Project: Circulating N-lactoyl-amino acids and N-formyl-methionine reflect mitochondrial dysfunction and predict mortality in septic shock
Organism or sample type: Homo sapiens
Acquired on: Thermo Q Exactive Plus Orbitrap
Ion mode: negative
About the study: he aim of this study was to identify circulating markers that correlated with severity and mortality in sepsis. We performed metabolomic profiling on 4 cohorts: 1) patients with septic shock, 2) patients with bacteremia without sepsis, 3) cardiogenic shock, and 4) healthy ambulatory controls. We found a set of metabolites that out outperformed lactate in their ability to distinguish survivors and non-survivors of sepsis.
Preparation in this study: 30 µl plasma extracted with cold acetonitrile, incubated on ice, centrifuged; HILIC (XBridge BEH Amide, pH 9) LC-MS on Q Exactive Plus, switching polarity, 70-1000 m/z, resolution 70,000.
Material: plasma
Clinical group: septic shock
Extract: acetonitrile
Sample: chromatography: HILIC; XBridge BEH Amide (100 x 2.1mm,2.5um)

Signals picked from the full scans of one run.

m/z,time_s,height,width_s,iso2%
111.020,136,5.8e5,12,-
483.186,136,1.4e5,26,-
194.056,136,1.4e5,17,-
106.044,136,9.8e4,14,-
399.066,136,6.6e4,12,-
537.331,136,6.1e4,24,-
95.976,136,5.5e4,14,-
161.028,136,5.4e4,14,-
176.002,136,5.0e4,13,-
140.072,136,4.8e4,20,-
145.087,137,4.7e5,34,-
179.997,137,4.6e5,16,-
91.056,137,2.4e5,17,-
115.015,137,2.2e5,11,-
318.017,137,1.2e5,10,-
530.158,137,1.2e5,17,-
316.019,137,1.1e5,11,-
194.036,137,1.1e5,12,-
370.136,137,5.3e4,23,-
179.046,137,5.2e4,10,-
167.083,138,5.9e5,17,-
218.046,138,1.5e5,19,-
319.005,138,1.4e5,12,-
321.003,138,1.4e5,10,-
576.231,138,6.9e4,34,-
187.028,138,6.7e4,11,-
486.073,138,4.8e4,29,-
357.208,140,8.5e5,24,-
194.997,140,3.1e5,14,-
135.045,140,3.0e5,16,-
169.062,140,2.6e5,11,-
148.077,140,8.2e4,17,-
105.038,140,6.7e4,18,-
125.047,140,5.7e4,10,-
182.054,140,5.4e4,16,-
199.109,141,3.5e5,11,-
554.347,141,3.5e5,26,-
171.139,141,3.2e5,32,-
239.079,141,2.0e5,13,-
259.130,141,1.0e5,12,-
238.987,141,9.1e4,17,-
158.061,141,8.0e4,20,-
143.046,141,7.2e4,8,-
139.051,141,6.6e4,12,-
439.234,141,5.5e4,12,-
389.101,142,8.9e4,10,-
149.047,142,6.9e4,8,-
226.049,142,6.9e4,12,-
135.971,142,5.2e4,42,-
216.028,143,1.2e5,14,-
180.013,143,1.1e5,18,-
275.056,143,7.3e4,8,-
480.310,143,5.4e4,29,-
194.039,144,1.6e5,14,-
241.075,144,1.4e5,10,-
478.295,144,5.6e4,22,-
160.041,144,5.3e4,8,-
163.044,144,4.9e4,7,-
169.123,146,3.1e5,25,-
181.054,146,1.7e5,11,-
110.036,146,1.3e5,10,-
85.066,146,1.3e5,19,-
142.020,146,1.0e5,56,-
131.077,146,5.8e4,11,-
194.034,146,4.7e4,6,-
156.991,147,2.6e5,107,-
124.002,147,1.4e5,59,-
183.078,147,1.3e5,10,-
309.055,147,1.1e5,16,-
257.042,147,7.6e4,12,-
293.972,147,7.4e4,11,-
127.001,147,7.2e4,41,-
85.005,148,9.8e5,49,-
198.992,148,4.4e5,16,-
134.895,148,3.8e5,22,-
167.108,148,5.6e4,6,-
118.041,148,5.4e4,48,-
187.024,149,3.8e5,7,-
185.013,149,2.0e5,14,-
603.212,149,1.9e5,21,-
249.063,149,1.6e5,11,-
136.892,149,1.2e5,22,-
153.067,149,1.1e5,13,-
542.105,149,4.8e4,22,-
636.300,150,3.2e5,13,-
353.073,150,2.8e5,7,-
616.202,150,2.3e5,18,-
386.648,150,1.7e5,5,-
175.061,150,1.7e5,8,-
181.018,150,1.1e5,10,-
295.808,150,9.0e4,46,-
718.356,150,7.6e4,6,-
141.019,152,8.2e5,7,-
181.051,152,6.4e5,23,-
145.051,152,4.8e5,10,-
145.014,152,2.3e5,13,-
344.634,152,2.2e5,11,-
76.970,152,1.4e5,15,-
99.007,152,1.0e5,26,-
389.091,153,9.8e5,13,-
